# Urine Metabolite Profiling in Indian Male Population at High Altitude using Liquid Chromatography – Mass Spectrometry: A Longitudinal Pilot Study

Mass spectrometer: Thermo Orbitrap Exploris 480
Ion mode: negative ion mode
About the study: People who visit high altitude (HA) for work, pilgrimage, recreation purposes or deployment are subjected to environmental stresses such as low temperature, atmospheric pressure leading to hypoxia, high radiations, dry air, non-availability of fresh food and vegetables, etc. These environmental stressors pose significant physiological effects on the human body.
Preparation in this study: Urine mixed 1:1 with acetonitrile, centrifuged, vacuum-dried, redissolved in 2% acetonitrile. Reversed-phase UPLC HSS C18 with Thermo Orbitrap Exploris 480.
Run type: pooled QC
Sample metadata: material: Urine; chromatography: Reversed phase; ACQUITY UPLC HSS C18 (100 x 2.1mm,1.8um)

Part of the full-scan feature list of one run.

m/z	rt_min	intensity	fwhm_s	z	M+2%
158.082	5.46	2.6e6	10	-	-
131.071	5.46	2.5e6	8	-	-
354.979	5.46	2.5e6	5	-	-
261.043	5.46	2.5e6	5	-	-
271.027	5.46	2.5e6	10	-	-
510.013	5.46	2.3e6	7	-	-
679.189	5.46	2.3e6	7	-	-
500.133	5.48	1.7e7	5	1	-
269.113	5.48	1.5e7	5	1	-
230.996	5.48	1.0e7	8	1	-
179.034	5.48	1.0e7	6	-	-
409.152	5.48	9.7e6	5	1	-
162.023	5.48	8.8e6	5	-	-
134.061	5.48	8.6e6	14	-	-
335.134	5.48	6.8e6	10	-	-
563.153	5.48	6.1e6	4	-	-
249.007	5.48	4.9e6	6	-	-
210.077	5.48	3.9e6	4	-	-
713.229	5.48	3.6e6	6	-	-
157.087	5.48	3.5e6	9	-	-
344.181	5.48	2.9e6	5	-	-
331.102	5.48	2.4e6	10	-	-
264.984	5.48	2.4e6	12	-	-
367.102	5.48	2.3e6	8	-	-
302.124	5.50	1.4e7	4	-	-
421.163	5.50	7.7e6	5	-	-
107.050	5.50	7.6e6	5	-	-
282.080	5.50	6.5e6	4	-	-
187.097	5.50	4.4e6	17	-	-
371.133	5.50	3.5e6	5	-	-
391.123	5.50	3.0e6	6	-	-
319.012	5.50	2.8e6	6	-	-
325.092	5.50	2.7e6	5	-	-
292.085	5.50	2.5e6	10	-	-
697.195	5.50	2.5e6	5	-	-
657.194	5.50	2.3e6	4	-	-
416.165	5.50	2.2e6	6	-	-
179.071	5.52	1.4e7	5	-	-
383.097	5.52	1.4e7	5	1	-
269.066	5.52	1.1e7	5	-	-
655.186	5.52	1.0e7	4	-	-
725.192	5.52	9.5e6	4	1	-
126.031	5.52	9.2e6	80	-	-
619.213	5.52	7.9e6	5	1	-
382.077	5.52	5.1e6	5	-	-
596.106	5.52	4.6e6	6	-	-
391.079	5.52	4.5e6	5	-	-
305.033	5.52	3.9e6	5	-	-
675.195	5.52	3.6e6	4	-	-
631.132	5.52	3.3e6	5	-	-
165.055	5.52	3.3e6	6	-	-
571.201	5.52	3.3e6	4	-	-
512.085	5.52	3.2e6	4	-	-
615.227	5.52	2.9e6	4	-	-
313.140	5.52	2.7e6	6	-	-
260.095	5.52	2.7e6	5	-	-
290.106	5.52	2.2e6	6	-	-
277.001	5.53	1.5e7	5	-	-
727.207	5.53	1.2e7	4	-	-
248.095	5.53	1.1e7	5	-	-
113.024	5.53	1.1e7	7	-	-
584.106	5.53	1.0e7	4	1	-
239.996	5.53	9.8e6	6	-	-
715.243	5.53	9.7e6	4	1	-
755.274	5.53	9.5e6	4	1	12
379.160	5.53	9.1e6	7	1	-
202.054	5.53	8.1e6	5	-	-
222.040	5.53	7.8e6	5	-	-
359.097	5.53	7.6e6	4	-	-
457.113	5.53	7.5e6	4	-	-
220.061	5.53	6.3e6	4	-	-
327.071	5.53	5.3e6	5	-	-
695.181	5.53	4.6e6	4	-	-
256.975	5.53	3.8e6	5	-	-
731.239	5.53	3.7e6	5	-	-
262.075	5.53	3.6e6	6	-	-
771.269	5.53	3.2e6	6	1	-
558.163	5.53	2.9e6	5	-	-
713.192	5.53	2.9e6	3	-	-
263.022	5.55	1.7e7	6	1	-
357.081	5.55	1.5e7	5	-	-
339.071	5.55	1.2e7	5	-	-
194.045	5.55	1.0e7	5	-	-
377.090	5.55	7.9e6	7	-	-
223.060	5.55	5.6e6	6	-	-
435.140	5.55	5.1e6	7	-	-
150.056	5.55	3.3e6	7	-	-
285.170	5.55	2.7e6	4	-	-
285.145	5.55	2.2e6	5	-	-
246.991	5.57	1.3e7	5	-	-
403.196	5.57	8.0e6	6	1	-
326.087	5.57	7.3e6	4	-	-
231.032	5.57	6.7e6	7	-	-
677.173	5.57	6.0e6	7	1	-
247.027	5.57	5.3e6	9	-	-
572.143	5.57	4.6e6	14	1	-
759.306	5.57	3.9e6	6	1	-
209.045	5.57	3.1e6	7	-	-
279.000	5.57	2.5e6	5	-	-
387.165	5.57	2.2e6	10	-	-
